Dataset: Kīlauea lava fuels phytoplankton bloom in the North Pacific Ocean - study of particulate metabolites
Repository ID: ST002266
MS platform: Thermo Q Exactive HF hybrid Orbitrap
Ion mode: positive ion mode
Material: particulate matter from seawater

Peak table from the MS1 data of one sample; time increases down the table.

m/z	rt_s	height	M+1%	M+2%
102.027	531	8.4e4	-	-
95.050	531	2.0e5	-	-
102.092	531	6.0e4	-	-
222.605	531	5.3e4	-	-
205.122	532	6.2e4	-	-
94.546	532	1.1e5	-	-
318.215	532	9.3e4	-	-
102.042	532	8.2e4	-	-
315.196	532	6.0e4	-	-
111.522	532	4.7e4	-	-
274.274	533	1.0e6	17	-
269.211	534	6.5e4	-	-
304.248	534	5.2e4	-	-
499.263	534	4.7e4	-	-
199.988	534	7.4e5	-	-
111.021	534	4.9e5	-	-
328.248	534	8.1e4	-	-
102.092	534	6.9e4	-	-
137.060	534	5.4e4	-	-
251.201	534	4.6e4	-	-
295.190	534	5.6e5	20	-
277.180	534	4.9e5	19	-
358.259	534	9.6e4	-	-
230.248	534	8.9e4	-	-
335.183	534	7.8e4	-	-
249.185	534	6.5e4	-	-
313.201	534	6.0e4	-	-
188.563	535	2.0e5	-	-
267.159	535	5.5e4	-	-
217.104	535	5.2e4	-	-
102.026	535	7.2e4	-	-
293.211	535	7.2e4	-	-
275.201	535	7.0e4	-	-
497.247	535	4.5e4	-	-
94.546	536	1.2e5	-	-
109.042	536	8.9e4	-	-
283.190	536	6.3e4	-	-
141.983	536	4.4e4	-	-
247.170	536	9.1e4	-	-
357.204	536	4.6e4	-	-
299.201	537	5.4e5	21	-
317.211	537	4.2e5	-	-
205.122	537	5.4e4	-	-
289.216	537	5.7e4	-	-
307.227	537	4.1e5	19	-
325.237	537	1.7e5	24	-
219.138	537	6.4e4	-	-
244.227	537	5.6e4	-	-
314.185	539	2.2e5	21	-
192.096	539	9.6e4	-	-
135.097	539	8.0e4	-	-
307.097	540	7.5e4	-	-
102.042	540	7.5e4	-	-
355.175	540	4.6e4	-	-
156.991	540	2.0e5	-	-
95.050	540	1.5e5	-	-
94.546	540	1.2e5	-	-
327.073	540	1.0e5	24	-
127.076	540	8.0e4	-	-
195.174	540	5.5e4	-	-
223.169	540	5.4e4	-	-
111.522	540	4.5e4	-	-
241.180	540	1.3e5	-	-
165.070	541	5.3e4	-	-
222.604	541	5.9e4	-	-
111.021	542	6.9e5	-	-
221.077	542	8.6e4	-	-
228.933	542	6.8e4	-	-
315.196	542	6.3e4	-	-
494.812	542	5.1e4	-	-
199.988	542	7.6e5	6	-
112.018	542	3.1e5	-	-
195.121	542	1.7e5	-	-
303.884	542	1.1e5	-	-
111.522	542	6.9e4	-	-
102.043	542	5.1e4	-	-
123.041	542	6.4e5	-	-
111.541	542	3.7e5	-	-
209.077	542	9.2e4	-	-
95.050	543	1.8e5	-	-
197.020	543	6.5e4	-	-
269.211	543	4.6e4	-	-
94.546	543	1.5e5	-	-
275.450	543	1.1e5	-	-
273.105	543	1.0e5	-	-
222.603	543	8.4e4	-	-
499.263	543	8.1e4	31	-
283.190	543	4.5e4	-	-
97.515	543	4.4e4	-	-
104.532	544	7.1e4	-	-
318.281	544	5.8e4	-	-
274.035	544	4.8e4	-	-
198.017	544	4.7e4	-	-
188.563	544	2.2e5	-	-
103.956	544	2.1e5	-	-
140.015	544	1.0e5	-	-
111.538	544	7.8e4	-	-
102.092	544	6.9e4	-	-
183.988	544	4.8e4	-	-
111.541	544	5.1e5	-	-
158.981	544	2.1e5	-	-
110.521	544	1.9e5	-	-
224.012	544	1.5e5	-	-
166.064	544	1.3e5	-	-
113.036	544	1.3e5	-	-
307.227	544	8.3e4	-	-
288.939	544	7.1e4	-	-
256.263	544	6.4e4	-	-
292.959	544	6.2e4	-	-
112.037	545	4.8e4	-	-
186.222	545	1.2e5	-	-
222.604	545	8.4e4	-	-
111.021	545	9.8e5	-	-
109.522	545	4.9e5	-	-
131.534	545	4.9e5	-	-
156.991	545	3.7e5	-	-
143.011	545	3.0e5	-	-
153.993	545	2.7e5	-	-
157.028	545	2.5e5	-	-
181.014	545	1.5e5	-	-
158.986	545	1.3e5	-	-
141.983	545	9.8e4	-	-
212.986	545	6.0e4	-	-
90.507	545	5.9e4	-	-
181.988	545	5.8e4	-	-
195.020	545	5.6e4	-	-
183.010	545	5.5e4	-	-
113.017	545	5.4e4	-	-
132.035	545	5.4e4	-	-
190.983	545	5.0e4	-	-
207.018	545	4.7e4	-	-
199.988	546	8.7e5	7	-
132.531	546	1.6e5	-	-
212.032	546	8.7e4	-	-
215.983	546	6.5e4	-	-
153.011	546	5.5e4	-	-
319.154	546	4.4e4	-	-
196.017	546	8.9e5	-	-
299.200	546	8.6e4	-	-
95.050	546	1.8e5	-	-
94.546	546	1.4e5	-	-
129.555	546	7.1e4	-	-
329.005	546	5.0e4	-	-
111.021	547	6.2e5	-	-
124.041	547	8.5e4	-	-
285.206	547	8.5e4	-	-
327.008	547	6.5e4	-	-
270.910	547	5.0e4	-	-
303.884	547	1.5e5	-	-
249.148	547	1.3e5	-	-
102.028	547	9.3e4	-	-
126.005	547	7.5e4	-	-
411.008	547	5.1e4	-	-
144.969	547	4.7e4	-	-
102.092	547	8.0e4	-	-
197.020	547	5.9e4	-	-
231.138	547	5.9e4	-	-
382.057	547	4.6e4	-	-
102.041	547	7.3e4	-	-
265.180	547	5.6e4	-	-
254.211	548	7.8e4	-	-
228.120	548	4.6e4	-	-
421.317	548	2.9e5	25	-
398.241	548	1.3e5	21	-
272.222	548	9.6e4	-	-
286.942	548	1.7e5	-	-
95.050	549	1.6e5	-	-
315.195	550	1.0e5	28	-
325.237	550	4.9e4	-	-
111.021	550	4.8e5	-	-
156.991	551	1.9e5	-	-
337.237	551	4.5e4	-	-
297.206	552	2.1e5	16	-
279.196	552	1.6e5	19	-
111.522	552	4.5e4	-	-
94.546	552	1.1e5	-	-
263.164	552	6.0e4	-	-
209.077	552	6.3e4	-	-
318.300	553	5.0e5	23	-
331.190	553	1.8e5	24	-
295.190	553	6.6e4	-	-
288.253	554	7.3e4	-	-
341.196	554	6.0e4	-	-
249.185	554	2.2e5	18	-
188.563	554	2.0e5	-	-
183.988	554	4.5e4	-	-
156.991	554	1.8e5	-	-
321.243	555	2.2e5	21	-
102.092	555	6.3e4	-	-
94.546	556	1.3e5	-	-
125.045	556	6.0e4	-	-
209.077	556	6.4e4	-	-
111.021	557	4.3e5	-	-
102.027	557	9.7e4	-	-
122.538	557	5.3e4	-	-
144.971	557	4.8e4	-	-
197.020	557	5.4e4	-	-
103.032	557	2.0e5	-	-
244.264	557	9.0e4	-	-
102.092	558	7.0e4	-	-
